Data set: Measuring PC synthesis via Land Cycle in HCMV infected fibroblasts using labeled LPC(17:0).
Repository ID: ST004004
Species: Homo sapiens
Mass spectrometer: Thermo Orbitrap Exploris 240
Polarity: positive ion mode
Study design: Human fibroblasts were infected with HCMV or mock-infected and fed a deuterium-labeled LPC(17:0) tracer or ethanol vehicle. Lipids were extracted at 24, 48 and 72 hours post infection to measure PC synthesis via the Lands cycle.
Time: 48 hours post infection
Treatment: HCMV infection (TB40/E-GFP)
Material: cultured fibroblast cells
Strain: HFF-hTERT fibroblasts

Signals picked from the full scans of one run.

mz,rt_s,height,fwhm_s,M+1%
209.1172,468,6.7e5,10,-
854.5397,468,6.3e5,8,-
722.5954,468,3.6e5,13,-
655.6708,469,7.2e5,3,-
536.5399,469,6.1e5,3,-
1527.1547,469,4.6e5,10,-
821.6231,469,4.5e5,7,-
228.9659,469,3.0e5,40,-
786.0913,470,5.7e5,6,-
718.5370,470,3.4e5,6,-
1549.1375,470,2.7e5,8,-
836.5412,470,2.3e5,7,-
404.2065,471,3.0e5,12,-
867.5439,471,2.4e5,5,-
569.4770,472,6.5e5,6,-
600.5193,472,5.8e5,9,-
796.5219,473,6.5e5,9,52
589.5356,473,5.5e5,4,-
1526.1502,473,4.5e5,9,-
690.5422,473,4.4e5,8,-
1544.1572,473,4.0e5,6,-
1356.9091,473,4.0e5,5,94
454.3970,473,3.0e5,9,-
588.5323,473,7.3e5,5,-
667.6703,473,6.6e5,3,35
946.7179,473,6.2e5,4,-
1499.1228,473,4.4e5,4,-
968.6992,473,4.2e5,3,-
1540.1221,473,3.9e5,3,-
644.5725,473,2.4e5,17,-
584.5606,473,2.2e5,6,-
1493.1351,474,4.6e5,4,-
814.5314,474,4.4e5,5,54
1522.1161,474,4.4e5,4,98
1520.1616,474,4.4e5,6,-
858.5962,474,3.7e5,5,-
847.6883,474,3.7e5,2,68
692.5584,474,3.3e5,5,-
720.6088,474,2.0e5,8,-
790.5728,475,5.7e5,13,45
1514.1133,475,4.4e5,5,-
1525.1321,475,2.6e5,5,-
1148.8013,476,7.3e5,5,86
862.6305,476,6.9e5,16,62
764.7310,476,3.3e5,4,-
706.5376,476,3.0e5,9,-
858.5203,476,2.5e5,4,-
624.1213,476,1.7e5,8,-
1170.7822,477,5.7e5,3,-
582.5452,477,3.2e5,4,-
763.7279,477,3.0e5,4,-
380.3523,477,2.2e5,6,-
734.5952,477,2.2e5,5,-
274.2741,477,1.9e5,6,-
471.2139,477,1.4e5,10,-
523.4717,477,4.1e5,3,-
563.4642,477,2.4e5,3,-
849.6190,477,2.2e5,7,-
808.6202,479,7.2e5,15,66
760.5221,479,3.6e5,6,50
564.4314,479,2.6e5,58,-
822.5376,479,2.1e5,7,-
852.5692,480,2.0e5,6,-
479.3197,480,1.8e5,6,-
835.6563,481,3.0e5,7,-
485.2725,481,2.6e5,10,-
810.5380,481,2.2e5,4,-
850.5543,481,1.8e5,6,-
901.6369,481,1.5e5,3,-
804.0911,481,2.9e5,10,-
797.6683,481,2.8e5,6,-
639.4955,481,2.0e5,6,-
816.5872,481,1.8e5,6,-
634.5400,482,4.7e5,6,-
1146.7831,482,3.3e5,3,-
828.5479,482,3.0e5,5,-
1124.8021,482,2.8e5,4,-
718.6336,482,2.3e5,4,-
550.5558,482,2.2e5,3,-
861.6165,482,1.9e5,14,-
832.6973,482,1.5e5,8,-
840.6371,483,5.9e5,15,-
814.6765,483,4.9e5,9,-
590.5479,483,4.8e5,4,-
855.6619,483,2.5e5,10,56
584.5244,483,2.3e5,6,-
442.2280,483,1.7e5,5,-
809.6504,483,1.7e5,6,-
737.5842,483,1.2e5,7,-
826.5709,484,6.1e5,9,52
843.6622,484,5.5e5,16,-
668.6183,484,1.9e5,6,-
560.4790,484,1.5e5,10,-
844.6047,484,1.5e5,5,-
895.5744,485,6.3e5,14,-
850.6306,485,6.1e5,13,65
811.0986,485,5.4e5,6,-
868.5549,485,4.6e5,8,43
803.5895,485,2.9e5,10,-
806.1052,485,2.3e5,10,-
798.6255,485,5.7e5,18,-
1172.7985,485,2.3e5,4,-
685.6167,485,2.1e5,8,-
419.2620,485,1.8e5,10,-
531.4624,485,1.2e5,5,-
844.6649,486,3.9e5,14,40
960.7323,486,3.5e5,3,-
736.6118,486,2.1e5,17,-
601.5230,486,2.0e5,6,-
1153.8281,487,4.4e5,3,-
1202.7906,487,3.6e5,3,-
883.6157,487,2.4e5,12,-
804.5482,487,2.1e5,4,-
742.5744,488,5.8e5,12,46
580.5659,488,3.9e5,3,-
757.5925,488,1.6e5,4,-
1184.8004,489,4.6e5,3,75
1162.8176,489,5.6e5,4,57
803.5746,489,2.8e5,9,-
682.6814,489,2.3e5,3,-
904.6000,489,2.1e5,17,76
781.5735,489,1.5e5,9,-
1427.0205,490,7.3e5,3,91
593.5975,490,6.8e5,5,53
1413.0049,490,6.2e5,3,-
694.4948,490,5.5e5,3,53
1348.8857,490,4.6e5,3,-
822.6530,490,4.0e5,10,37
736.5061,490,3.4e5,3,-
918.7077,490,3.3e5,4,-
778.5889,490,3.2e5,3,-
793.5931,490,2.9e5,6,-
1070.7564,490,2.5e5,3,-
753.4224,490,2.4e5,4,-
849.6173,490,2.1e5,13,-
656.6184,490,1.8e5,9,-
792.5653,490,1.5e5,6,-
542.4260,490,1.1e5,6,-
380.3523,490,1.0e5,9,-
1228.0128,491,6.9e5,3,-
766.6542,491,4.4e5,6,-
528.4105,491,2.5e5,26,-
1061.6233,491,2.3e5,3,64
850.5540,491,2.0e5,8,-
572.5245,491,1.5e5,5,-
832.6053,491,1.4e5,14,-
624.6397,492,4.3e5,4,-
885.7849,492,3.6e5,3,-
282.2790,492,3.6e5,2,-
896.5778,492,2.8e5,14,-
834.5225,492,2.5e5,6,-
802.6767,492,1.8e5,8,-
638.6554,492,1.8e5,3,-
761.7120,492,1.7e5,6,-
577.4799,492,1.7e5,6,-
745.5570,492,1.2e5,15,-
762.5271,492,1.2e5,15,-
498.3999,492,1.1e5,14,-
821.6496,493,6.7e5,13,-
610.5401,493,5.2e5,5,37
774.5381,493,4.5e5,6,59
762.5890,493,2.6e5,24,-
537.4875,493,1.8e5,3,-
711.6601,493,5.2e5,3,55
802.5714,493,4.1e5,10,-
632.5219,493,2.1e5,3,-
771.6361,493,1.9e5,6,-
694.6336,493,1.8e5,5,-
283.2630,493,1.4e5,3,-
494.4112,493,1.2e5,18,-
366.3731,493,8.5e4,6,-
792.6700,494,7.0e5,4,63
781.6477,494,5.7e5,10,73
848.6361,494,2.7e5,5,-
837.6829,494,2.6e5,11,-
575.5029,494,2.2e5,7,-
517.4464,494,7.7e4,7,-
911.8005,495,5.7e5,4,54
615.4955,495,2.6e5,8,-
842.5632,495,2.6e5,5,-
1138.8178,495,2.4e5,3,65
876.6688,495,1.9e5,4,-
1160.7998,495,1.6e5,4,-
763.6289,495,1.5e5,14,-
377.1957,495,8.7e4,6,-
448.2692,495,8.7e4,6,-
757.5927,496,3.9e5,9,-
810.6363,496,2.7e5,21,-
847.6651,496,1.2e5,12,-
341.2686,496,9.4e4,4,-
791.6573,496,8.3e4,6,-
864.6463,497,4.9e5,16,54
572.4881,497,2.0e5,6,-
779.5749,497,1.7e5,9,-
550.3526,497,1.6e5,22,-
852.6461,497,5.0e5,14,52
598.5403,497,4.6e5,6,34
603.4957,497,3.6e5,6,38
682.6338,497,3.5e5,4,37
563.5031,497,2.5e5,6,-
